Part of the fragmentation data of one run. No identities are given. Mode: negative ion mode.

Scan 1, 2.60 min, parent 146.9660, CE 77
45.993 28 | 61.988 1000 | 87.009 27

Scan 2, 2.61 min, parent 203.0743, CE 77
59.014 383 | 96.077 384 | 117.982 405 | 121.030 1000 | 176.141 402

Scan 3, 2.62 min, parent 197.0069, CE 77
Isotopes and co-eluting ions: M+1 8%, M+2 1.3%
87.009 1000 | 127.001 49

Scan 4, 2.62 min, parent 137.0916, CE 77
73.048 36 | 79.957 336 | 80.965 181 | 90.083 795 | 93.973 61 | 119.081 18 | 119.976 19 | 120.984 17 | 125.963 25 | 137.092 1000

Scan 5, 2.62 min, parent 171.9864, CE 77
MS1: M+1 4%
45.993 27 | 61.988 1000 | 87.009 132 | 101.981 49

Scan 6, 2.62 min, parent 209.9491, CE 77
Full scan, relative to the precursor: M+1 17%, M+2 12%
61.988 1000 | 209.949 258

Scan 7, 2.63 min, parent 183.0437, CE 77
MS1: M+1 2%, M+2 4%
75.056 17 | 79.957 530 | 80.965 58 | 106.981 109 | 117.066 18 | 119.082 36 | 124.008 31 | 183.044 1000

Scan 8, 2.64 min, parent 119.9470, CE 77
45.993 30 | 61.988 1000 | 79.957 348 | 119.947 69

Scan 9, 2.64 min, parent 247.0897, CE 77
61.988 201 | 79.957 374 | 80.965 147 | 87.009 887 | 90.083 115 | 93.973 82 | 137.092 776 | 137.987 1000 | 146.966 46 | 177.084 45

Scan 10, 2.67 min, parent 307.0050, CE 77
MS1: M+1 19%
61.988 25 | 87.009 1000 | 127.001 80 | 137.987 39 | 197.007 165

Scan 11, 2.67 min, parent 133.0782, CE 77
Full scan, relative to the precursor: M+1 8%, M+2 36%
86.069 920 | 115.068 25 | 123.045 51 | 133.078 1000

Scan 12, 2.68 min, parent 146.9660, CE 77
45.993 31 | 61.988 1000 | 87.009 33

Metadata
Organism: Mus musculus
MS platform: Thermo orbitrap exploris 240
Preparation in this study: Cells extracted with cold methanol containing D8-Phe, chloroform/water partition, 10-kDa filtration of aqueous phase; HILIC (BEH Amide) Vanquish coupled to Orbitrap Exploris 240, negative mode.
This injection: treatment: 13C-labelled BCAA (Leu, Ile, Val) tracer; time: 24 h; genotype: MBC knockout; material: differentiated brown adipocytes; Cell
Data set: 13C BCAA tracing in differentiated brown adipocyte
